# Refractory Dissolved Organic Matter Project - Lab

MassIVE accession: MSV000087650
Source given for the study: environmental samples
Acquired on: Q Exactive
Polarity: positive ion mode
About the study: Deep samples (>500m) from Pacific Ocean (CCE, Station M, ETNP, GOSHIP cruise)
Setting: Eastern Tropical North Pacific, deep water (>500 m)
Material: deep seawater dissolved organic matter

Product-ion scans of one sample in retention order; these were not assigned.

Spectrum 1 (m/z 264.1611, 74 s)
  264.1588, 100
  246.1103, 2
  232.1179, 1
  246.0767, 1
  247.1082, 1
  246.1496, 1
  218.0812, 1
  232.0965, 1
  218.1181, 1
  236.0916, 1
  204.1009, 1
  220.1332, 1
  190.1222, 1
  220.0963, 1
  214.1087, 1
  204.0637, 1

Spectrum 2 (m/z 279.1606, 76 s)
  262.1045, 100
  248.1124, 81
  234.1124, 52
  262.1440, 44
  248.0916, 41
  262.0706, 39
  234.0750, 38
  263.1028, 37
  220.0970, 30
  262.1809, 29
  252.0862, 27
  197.0694, 18
  263.0647, 17
  236.0924, 17
  134.0587, 17
  163.9997, 17
  188.1538, 17
  245.1184, 16
  113.9374, 16
  58.9220, 16
  177.0909, 15
  66.0354, 15
  125.8426, 14
  57.0477, 14
  100.8913, 14

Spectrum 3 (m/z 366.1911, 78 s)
  349.1050, 100
  349.1350, 83
  321.1072, 65
  303.0948, 33
  307.0922, 26
  321.1452, 25
  331.0919, 24
  335.1255, 21
  304.1172, 19
  350.1252, 19
  322.1280, 18
  350.0865, 18
  307.1287, 17
  303.1315, 17
  331.1272, 16
  349.1782, 15
  277.1157, 14
  306.1342, 14
  304.0806, 13
  293.1126, 13
  323.1591, 12
  322.0933, 12
  317.1133, 11
  305.1125, 11
  332.1120, 9
  209.0799, 9
  232.0948, 9
  306.1017, 8

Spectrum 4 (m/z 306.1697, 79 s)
  306.1722, 100
  288.1256, 2
  289.1198, 2
  260.0947, 2
  278.1033, 2
  246.1132, 1
  261.1230, 1
  288.0930, 1
  130.0861, 1
  218.0819, 1
  196.1203, 1
  289.0854, 1
  274.1470, 1
  117.8614, 1
  219.2112, 1
  234.0765, 1
  233.0013, 1
  87.9612, 1
  215.0712, 1
  100.9732, 1
  297.2687, 1
  117.9629, 1
  124.0392, 1
  75.0429, 1

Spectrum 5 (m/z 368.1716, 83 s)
  351.1184, 100
  323.1246, 44
  333.1082, 29
  351.1571, 27
  352.1038, 24
  291.0953, 19
  337.1052, 19
  334.0916, 17
  305.1120, 16
  319.0921, 15
  324.1089, 15
  289.1167, 14
  309.1092, 14
  279.0998, 12
  327.0781, 8
  315.0582, 8
  119.8847, 8
  341.1030, 8
  133.0016, 8
  217.0860, 7
  301.7092, 7
  319.1639, 7
  197.8422, 7
  277.1150, 7
  219.7574, 7
  192.0658, 7
  236.9247, 7
  261.1227, 7

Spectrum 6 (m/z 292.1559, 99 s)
  292.1546, 100
  274.1030, 3
  274.0715, 2
  275.1379, 2
  246.1125, 1
  232.0959, 1
  228.1019, 1
  247.1090, 1
  218.0794, 1
  274.1441, 1
  264.0861, 1
  246.0749, 1
  248.0882, 1
  260.1480, 1
  260.0928, 1
  204.1005, 1
  194.8212, 1
  275.1028, 1
  116.0693, 1
  183.9258, 1
  230.1156, 1
  244.0548, 1
  89.9016, 1

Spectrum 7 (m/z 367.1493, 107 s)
  367.1528, 100
  349.1415, 28
  349.1035, 19
  321.1095, 14
  321.1462, 8
  331.1293, 8
  335.1201, 6
  303.0967, 6
  307.1292, 5
  277.1183, 4
  307.0930, 4
  322.1296, 4
  305.1140, 4
  350.1256, 4
  331.0917, 3
  303.1331, 3
  323.1608, 3
  304.0823, 3
  317.1170, 3
  339.1220, 3
  293.1145, 3
  339.1599, 3
  275.1003, 3
  305.1498, 3
  304.1208, 3
  278.1010, 2
  350.0870, 2
  288.0877, 2

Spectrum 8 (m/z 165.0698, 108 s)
  165.0687, 100
  147.0801, 1
  123.0793, 1
  137.0586, 1
  137.0950, 1
  119.0844, 1
  123.0433, 1
  147.0440, 1

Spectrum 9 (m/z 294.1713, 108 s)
  294.1701, 100
  248.0892, 2
  276.0820, 2
  276.1211, 2
  262.1266, 1
  249.1232, 1
  277.1181, 1
  266.1014, 1
  276.1605, 1
  262.1066, 1
  250.1064, 1
  234.0766, 1
  252.9733, 1
  230.0806, 1
  206.0807, 1
  235.1076, 1
  208.0954, 1
  152.0703, 1
  139.1232, 1

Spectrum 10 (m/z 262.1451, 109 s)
  262.1427, 100
  216.1012, 2
  244.0983, 1
  244.1345, 1
  234.1131, 1
  188.0912, 1
  245.0946, 1
  218.1177, 1

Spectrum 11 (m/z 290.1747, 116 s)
  273.1592, 100
  273.1232, 33
  273.0882, 31
  263.1052, 17
  245.1294, 17
  263.1377, 15
  247.1448, 13
  246.1128, 10
  274.1093, 8
  209.1366, 7
  274.1444, 7
  245.0932, 7
  231.1137, 6
  159.0797, 6
  249.0872, 6
  259.1082, 6
  185.1285, 5
  247.1092, 5
  217.1228, 5
  246.0760, 5
  204.1006, 5
  202.1227, 4

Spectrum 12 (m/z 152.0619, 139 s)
  152.0612, 100
  110.0598, 1
  124.0749, 1
  134.0595, 1

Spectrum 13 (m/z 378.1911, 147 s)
  378.1909, 100
  361.1391, 33
  347.1235, 14
  333.1431, 14
  361.1010, 13
  333.1059, 10
  319.1277, 10
  334.1247, 6
  335.1593, 6
  343.1275, 6
  361.1771, 5
  362.1190, 5
  329.1164, 5
  317.1493, 4
  316.1158, 4
  315.1290, 4
  343.0901, 4
  301.1141, 4
  335.1224, 4
  347.1609, 4
  317.1087, 3
  351.1553, 3
  291.1320, 3
  347.0848, 3
  305.1107, 3
  319.0930, 3
  315.0908, 3
  301.0779, 3

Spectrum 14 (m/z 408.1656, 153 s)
  391.1534, 100
  377.1368, 46
  391.1129, 46
  363.1171, 31
  363.1545, 29
  349.1415, 28
  359.1225, 23
  331.1301, 23
  373.1389, 22
  345.1434, 19
  349.1042, 19
  391.0583, 17
  345.1048, 16
  391.1875, 16
  335.1245, 15
  317.1111, 14
  392.1334, 13
  377.0981, 13
  373.0966, 13
  347.1579, 12
  331.0917, 11
  319.1295, 11
  346.1316, 11
  365.1740, 11
  347.1172, 10
  327.1302, 9
  381.1329, 9
  332.1158, 9

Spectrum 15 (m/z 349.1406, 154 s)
  349.1388, 100
  331.1274, 14
  331.1646, 9
  303.1310, 6
  317.1123, 6
  289.1163, 5
  331.0893, 3
  305.1481, 3
  321.1429, 3
  332.1123, 3
  303.0928, 2
  287.1387, 2
  275.1047, 2
  313.1142, 2
  285.1101, 2
  304.1117, 2
  313.1516, 1
  305.1104, 1
  321.1075, 1
  317.0768, 1
  260.1267, 1
  191.0803, 1
  332.1497, 1
  286.1053, 1
  299.1008, 1
  271.1023, 1
  243.0999, 1
  317.1484, 1

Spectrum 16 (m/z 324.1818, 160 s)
  324.1810, 100
  307.1289, 56
  279.1336, 26
  280.1165, 25
  293.1136, 23
  308.1116, 19
  262.1067, 15
  265.1182, 14
  307.1661, 11
  307.0939, 9
  290.1002, 9
  261.1248, 8
  264.1227, 7
  279.1003, 7
  289.1176, 7
  263.1393, 7
  297.1481, 6
  251.1042, 6
  293.1488, 5
  234.1120, 5
  248.0915, 5
  275.1022, 5
  283.1281, 4
  266.1026, 4
  247.1095, 4
  236.1278, 4
  261.0870, 4
  235.1076, 4

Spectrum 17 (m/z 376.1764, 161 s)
  376.1760, 100
  358.1354, 4
  358.1714, 3
  330.1387, 2
  344.1838, 2
  359.1247, 2
  316.1233, 2
  331.1294, 1
  344.1214, 1
  194.0803, 1
  330.1002, 1
  348.1444, 1
  358.0959, 1
  235.1074, 1
  332.1567, 1
  331.1657, 1
  270.1147, 1
  348.1094, 1
  284.0920, 1
  315.1367, 1
  302.1081, 1
  303.1320, 1
  359.1650, 1
  272.0918, 1

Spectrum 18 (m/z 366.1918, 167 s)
  366.1910, 100
  349.1391, 20
  335.1235, 10
  321.1438, 6
  349.1770, 6
  307.1284, 6
  293.1129, 4
  350.1227, 4
  331.1279, 4
  317.1125, 3
  349.1028, 3
  289.1195, 3
  321.1078, 3
  322.1234, 3
  303.1391, 2
  304.1173, 2
  323.1615, 2
  335.0888, 2
  275.1006, 2
  305.1502, 2
  335.1604, 2
  339.1242, 2
  332.1123, 1
  182.0793, 1
  307.0932, 1
  279.1337, 1
  293.1503, 1
  306.1330, 1

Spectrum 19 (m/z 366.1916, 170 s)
  366.1927, 100
  349.1408, 21
  335.1260, 10
  321.1459, 6
  307.1297, 6
  317.1139, 4
  349.1786, 4
  349.1027, 4
  331.1292, 4
  293.1136, 3
  350.1227, 3
  335.1609, 3
  303.1334, 3
  322.1279, 3
  321.1095, 2
  289.1183, 2
  305.1511, 2
  335.0884, 2
  275.1022, 2
  323.1629, 2
  307.0948, 2
  348.1835, 2
  332.1142, 2
  279.1342, 1
  306.1352, 1
  304.1192, 1
  124.0749, 1
  290.1065, 1

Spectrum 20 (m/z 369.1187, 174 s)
  352.1391, 100
  338.1234, 47
  352.1806, 44
  334.1273, 38
  352.1006, 38
  320.1119, 36
  310.1275, 34
  324.1441, 32
  292.1169, 31
  324.1081, 30
  306.1295, 30
  306.1000, 28
  296.1117, 27
  288.1231, 22
  338.0852, 22
  334.1639, 22
  278.1023, 21
  334.0911, 21
  274.1057, 21
  264.1217, 16
  325.1415, 15
  260.0900, 15
  316.1168, 15
  248.0902, 15
  292.0798, 14
  351.1526, 14
  264.0850, 13
  289.1050, 13

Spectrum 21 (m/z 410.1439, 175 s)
  393.1270, 100
  393.1700, 89
  365.1351, 68
  379.1109, 65
  379.1534, 60
  333.1062, 44
  351.1213, 43
  347.1235, 40
  361.1041, 37
  351.1557, 36
  337.1394, 36
  319.1330, 34
  375.1139, 32
  361.1394, 30
  365.1721, 30
  375.1563, 27
  347.1602, 24
  349.1355, 21
  333.1437, 21
  394.1524, 20
  337.1042, 19
  348.1451, 19
  307.1284, 18
  348.1078, 18

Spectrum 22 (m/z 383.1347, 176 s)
  365.1355, 100
  351.1208, 85
  337.1418, 62
  365.1771, 54
  323.1254, 47
  351.1579, 40
  333.1099, 40
  305.1150, 37
  319.1288, 35
  347.1248, 35
  322.1307, 33
  309.1082, 32
  364.1430, 30
  323.1628, 23
  364.1760, 22
  347.1627, 20
  366.1174, 20
  320.1142, 20
  321.1463, 20
  364.2143, 19
  333.1455, 19
  338.1234, 17
  306.0975, 16
  308.1113, 16
  339.1933, 16
  366.1544, 16
  364.1041, 16
  309.1471, 16

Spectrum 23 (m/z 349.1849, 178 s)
  349.1825, 100
  331.1292, 6
  317.1143, 4
  303.1336, 3
  331.1665, 3
  289.1182, 2
  305.1502, 2
  321.1473, 2
  331.0899, 1
  317.1492, 1
  332.1146, 1
  275.1062, 1
  285.1206, 1
  304.1155, 1
  303.0961, 1
  307.1267, 1
  288.1235, 1
  229.0854, 1
  321.1114, 1
  313.1162, 1
  243.1017, 1
  260.1283, 1
  299.1029, 1
  275.1374, 1
  287.1383, 1
  272.0912, 1
  335.1259, 1

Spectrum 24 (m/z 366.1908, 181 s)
  366.1937, 100
  349.1416, 13
  335.1266, 9
  307.1305, 5
  349.1790, 5
  321.1469, 5
  350.1241, 3
  317.1131, 3
  331.1278, 3
  335.1630, 3
  293.1128, 2
  322.1260, 2
  289.1212, 2
  348.1495, 2
  304.1192, 2
  349.1035, 2
  307.1662, 2
  303.1310, 2
  305.1523, 2
  321.1100, 1
  348.1828, 1
  307.0955, 1
  325.1425, 1
  290.1059, 1
  332.1143, 1
  335.0882, 1
  323.1633, 1
  263.1053, 1

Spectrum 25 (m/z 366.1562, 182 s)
  366.1577, 100
  349.1390, 62
  335.1232, 47
  307.1291, 26
  321.1432, 26
  349.1767, 23
  335.1598, 16
  317.1123, 15
  293.1129, 14
  348.1443, 13
  289.1191, 12
  322.1270, 12
  331.1288, 11
  350.1234, 10
  349.1021, 10
  303.1299, 8
  306.1334, 8
  348.1072, 8
  348.1796, 7
  305.1488, 7
  277.1172, 7
  334.1315, 7
  321.1093, 7
  350.1616, 6
  325.1391, 6
  293.1498, 6
  323.1599, 6
  168.0639, 6

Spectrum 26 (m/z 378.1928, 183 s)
  378.1926, 100
  361.1399, 9
  347.1246, 5
  361.1786, 5
  319.1289, 4
  347.1622, 3
  333.1473, 3
  360.1440, 2

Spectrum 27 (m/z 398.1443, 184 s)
  380.1358, 100
  380.1726, 70
  366.1210, 69
  398.1445, 56
  334.1314, 53
  320.1151, 51
  348.1039, 49
  362.1254, 44
  338.1211, 44
  352.1418, 38
  366.1574, 37
  306.0969, 33
  380.2171, 27
  324.1098, 27
  306.1289, 27
  362.1627, 26
  302.1050, 24
  292.1192, 24
  335.1089, 23
  348.1417, 21
  276.1240, 19
  316.1193, 19
  338.1589, 18
  334.0934, 17
  320.1505, 17
  330.0977, 16
  274.1091, 16
  344.1162, 16

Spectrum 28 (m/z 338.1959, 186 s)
  338.1961, 100
  321.1450, 47
  307.1286, 39
  279.1335, 19
  321.1085, 16
  322.1292, 15
  293.1490, 15
  294.1320, 13
  265.1187, 12
  289.1177, 11
  293.1145, 11
  307.0936, 9
  279.1000, 9
  303.1361, 9
  276.1217, 7
  261.1254, 7
  321.1829, 7
  238.1053, 6
  262.1073, 5
  311.1298, 5
  304.1172, 5
  275.0993, 5
  290.1006, 5
  124.0749, 4
  250.1062, 4
  251.1026, 4
  278.1372, 4
  247.0969, 4

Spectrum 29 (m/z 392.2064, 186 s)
  392.2076, 100
  375.1570, 25
  361.1408, 15
  375.1165, 8
  333.1460, 8
  361.1031, 8
  347.1283, 8
  347.1582, 7
  333.1078, 6
  375.1938, 6
  315.1312, 5
  343.1291, 5
  349.1776, 5
  319.1288, 4
  376.1393, 4
  348.1461, 4
  349.1389, 3
  331.1645, 3
  357.1432, 3
  357.1064, 3
  329.1469, 3
  330.1338, 3
  329.1093, 3
  332.1506, 2
  365.1363, 2
  301.1125, 2
  303.1353, 2
  358.1306, 2

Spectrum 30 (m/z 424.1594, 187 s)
  407.1413, 100
  407.1913, 64
  365.1369, 62
  393.1256, 60
  347.1244, 60
  379.1498, 56
  375.1201, 47
  361.1413, 46
  393.1722, 44
  351.1178, 37
  351.1571, 30
  362.1279, 26
  363.1558, 26
  406.1561, 25
  379.1900, 23
  333.1469, 23
  392.1447, 22
  375.1586, 21
  406.1923, 20
  364.1426, 20
  333.1090, 19
  389.1721, 18
  305.1160, 18
  380.1736, 18
  330.0998, 17
  389.1355, 17

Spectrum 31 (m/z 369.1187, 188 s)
  352.1394, 100
  338.1228, 62
  352.1019, 53
  320.1121, 53
  296.1118, 46
  334.1288, 41
  292.1171, 41
  306.1333, 41
  252.1230, 41
  324.1432, 38
  352.1757, 37
  310.1271, 32
  306.0973, 28
  278.1007, 27
  326.1958, 22
  334.0924, 21
  274.1074, 21
  338.0865, 19
  320.0762, 19
  296.1484, 18
  310.0921, 18
  334.1643, 17
  324.1070, 17
  338.1619, 17
  292.0807, 16
  260.0912, 15
  352.2131, 14
  353.1230, 13

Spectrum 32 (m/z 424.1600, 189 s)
  407.1395, 100
  407.1914, 87
  393.1266, 76
  365.1317, 52
  393.1714, 51
  379.1505, 48
  361.1455, 46
  375.1207, 44
  347.1258, 42
  351.1200, 38
  389.1386, 33
  351.1561, 29
  333.1116, 24
  392.1794, 24
  381.1654, 23
  406.1909, 23
  379.1922, 22
  182.0801, 22
  363.1536, 22
  289.1174, 21
  365.1721, 21
  380.1363, 21
  347.1607, 20
  375.1588, 20
  336.1451, 20
  389.1747, 19
  337.1414, 19
  276.1245, 19

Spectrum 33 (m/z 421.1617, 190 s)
  403.1476, 100
  389.1320, 50
  375.1543, 48
  403.1953, 47
  361.1399, 39
  389.1757, 35
  343.1288, 26
  347.1244, 24

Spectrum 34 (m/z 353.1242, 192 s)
  336.1461, 100
  336.1089, 62
  336.1822, 46
  322.1311, 44
  322.0962, 44
  308.1120, 38
  294.1357, 30
  308.1506, 30
  318.1354, 28
  304.1196, 26
  290.1017, 25
  318.0978, 25
  294.0945, 24
  290.1372, 24
  276.1230, 22
  276.0845, 22
  318.1709, 16
  262.1052, 16
  304.0821, 16
  309.1458, 16
  280.1566, 14
  248.0909, 14
  248.1283, 13
  258.1138, 12
  322.1680, 12
  234.1126, 11
  266.1032, 11
  337.1386, 11

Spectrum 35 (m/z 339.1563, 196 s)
  322.2481, 100
  322.1286, 20
  339.1566, 15
  209.1641, 13
  227.1749, 13
  308.1106, 12
  294.1328, 9
  280.1175, 8
  322.1649, 7
  262.1061, 6
  276.1226, 5
  304.1178, 5
  290.1020, 4

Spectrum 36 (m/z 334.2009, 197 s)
  334.2009, 100
  316.1208, 4
  316.1559, 3
  288.1235, 3
  306.1341, 2
  302.0993, 2
  274.1046, 1
  317.1495, 1
  260.1274, 1
  317.1147, 1
  290.1751, 1
  289.1183, 1
  302.1433, 1
  246.1118, 1
  290.1361, 1
  270.1119, 1
  228.1021, 1
  274.1438, 1
  260.0922, 1
  316.1930, 1
  288.1590, 1
  272.1286, 1
  274.0717, 1
  256.0971, 1
  232.0963, 1
  288.0881, 1
  289.1533, 1
  298.1080, 1

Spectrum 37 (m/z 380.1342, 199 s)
  380.1285, 100
  363.1572, 43
  349.1417, 23
  335.1628, 18
  362.1258, 16
  362.1639, 16
  363.1966, 16
  362.2003, 14
  335.1266, 13
  320.1495, 12
  334.1322, 12
  220.1337, 12
  321.1472, 11
  348.1494, 11
  336.1476, 11
  348.1099, 11
  320.1135, 10
  331.1295, 9

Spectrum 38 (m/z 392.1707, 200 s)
  392.1720, 100
  361.1406, 57
  375.1565, 56
  347.1610, 26
  333.1449, 25
  375.1165, 21
  375.1938, 21
  343.1289, 19
  319.1294, 17
  347.1238, 16
  361.1774, 15
  295.2084, 12
  357.1425, 12
  349.1761, 12
  315.1339, 11
  333.1083, 11
  376.1375, 11
  361.1009, 11
  331.1634, 9
  305.1488, 9
  208.0943, 7
  330.1351, 6
  287.1011, 6
  157.0594, 6
  360.1463, 6
  264.1223, 6
  365.1369, 6
  159.1724, 6

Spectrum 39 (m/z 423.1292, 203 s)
  423.1270, 100
  405.1657, 29
  391.1503, 16
  390.1595, 12
  377.1357, 11

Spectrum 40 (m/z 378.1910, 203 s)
  378.1908, 100
  361.1380, 2
  361.1765, 2
  347.1606, 2
  347.1247, 2
  333.1460, 1
  319.1284, 1
  319.1649, 1
  346.1300, 1
  143.8739, 1
  335.1634, 1
  337.1396, 1
  346.1675, 1
  223.0509, 1
  289.1557, 1
  194.1165, 1
  235.8494, 1
  360.1436, 1
  163.9213, 1
  78.0501, 1
  290.0390, 1
  274.7148, 1
  107.1301, 1
  246.0752, 1
  166.9325, 1
  180.9330, 1
  67.0034, 1
  230.0304, 1

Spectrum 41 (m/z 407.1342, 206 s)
  407.1375, 100
  389.1733, 13
  389.1325, 12
  375.1504, 8
  375.1235, 8
  361.1384, 5
  347.1265, 5
  347.1593, 4

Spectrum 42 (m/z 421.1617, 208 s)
  403.1529, 100
  389.1316, 96
  403.1840, 95
  375.1545, 70
  389.1723, 65
  361.1393, 64

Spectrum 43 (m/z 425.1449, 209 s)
  425.1458, 100
  407.1863, 19
  407.1448, 16
  406.1866, 16
  392.1791, 13
  393.1302, 12
  406.1505, 11
  393.1689, 11
  361.1475, 11
  406.2274, 10
  351.1603, 10
  365.1359, 9
  346.1317, 9
  360.1450, 8
  388.1397, 8
  407.2266, 8
  318.1407, 8
  318.2800, 6
  124.9587, 6
  275.0652, 6
  347.3087, 6
  347.1255, 6
  363.1920, 5
  81.9554, 5
  235.7792, 5
  81.9102, 5
  363.1079, 5
  102.0146, 5

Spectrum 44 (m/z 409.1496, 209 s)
  391.1497, 100
  391.1881, 78
  377.1345, 62
  377.1752, 61

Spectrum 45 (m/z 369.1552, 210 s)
  352.1395, 100
  338.1247, 94
  310.1293, 50
  324.1451, 50
  320.1141, 48
  292.1186, 47
  352.1758, 47
  278.1007, 39
  334.1296, 34
  306.1349, 31
  296.1133, 28
  264.1222, 27
  334.1653, 24
  274.1071, 20
  307.1183, 20
  324.1086, 18
  292.0836, 18
  338.1609, 18
  335.1138, 17
  338.0887, 17
  250.1070, 17
  248.1284, 17
  306.1004, 16
  302.1017, 16
  320.1501, 16
  352.2149, 15
  353.1237, 15
  308.1487, 14

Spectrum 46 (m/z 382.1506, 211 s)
  365.1377, 100
  351.1211, 89
  365.1742, 83
  351.1560, 73
  337.1403, 68
  323.1251, 61
  364.1374, 56
  333.1128, 45
  350.1214, 45
  364.1733, 43
  309.1111, 41
  319.1299, 40
  305.1145, 40
  336.1434, 36
  322.1275, 36
  304.1176, 34
  338.1235, 34
  309.1461, 30
  323.1615, 29
  338.1601, 28
  336.1806, 26
  337.1785, 26
  262.1069, 25
  278.1001, 24

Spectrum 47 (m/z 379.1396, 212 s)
  361.1768, 100
  347.1245, 74
  360.1444, 55
  361.1389, 53
  347.1624, 49
  360.1833, 47
  319.1297, 35
  346.1651, 34
  360.2190, 24
  252.3149, 22
  70.0056, 21
  77.9961, 21
  71.0939, 21
  333.1460, 20
  70.0625, 20
  226.0456, 20
  303.1348, 20
  217.8668, 20
  333.0971, 19
  88.0312, 19
  132.9555, 19
  120.0854, 18

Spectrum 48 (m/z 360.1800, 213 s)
  360.1810, 100
  342.1367, 2
  332.1531, 1
  328.1265, 1
  342.1729, 1
  332.1123, 1
  314.1371, 1
  314.1079, 1
  342.0993, 1
  300.1235, 1
  343.1308, 1
  315.1339, 1

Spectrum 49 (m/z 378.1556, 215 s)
  361.1761, 100
  347.1237, 92
  361.1383, 76
  347.1601, 58
  346.1645, 38
  360.1444, 33
  360.1809, 32
  300.1203, 25
  311.7225, 24
  74.0701, 22
  125.8812, 21
  57.0395, 21
  67.0576, 21
  308.8340, 20
  71.0764, 20
  61.9706, 18

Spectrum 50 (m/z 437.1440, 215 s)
  437.1485, 100
  419.1433, 5
  405.1291, 5
  404.1809, 4
  418.2225, 3
  200.9413, 3
  228.1012, 3
  92.9100, 3
  193.8601, 3
  385.0366, 3
  62.9329, 3
  55.9509, 3

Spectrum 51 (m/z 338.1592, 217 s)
  321.1432, 100
  307.1281, 99
  279.1331, 73
  307.1756, 53
  338.1628, 49
  294.1328, 41
  265.1180, 40
  322.1283, 40
  293.1478, 39
  279.1003, 27
  210.1594, 26
  289.1177, 24
  321.1100, 23
  262.1060, 22
  307.0926, 21
  290.1017, 20
  142.0970, 20
  304.1191, 19
  261.1170, 19
  276.1224, 18
  321.1810, 16
  275.1232, 15
  311.1299, 14
  234.1108, 14
  303.1192, 13
  278.1352, 13
  233.1161, 12
  219.0994, 12
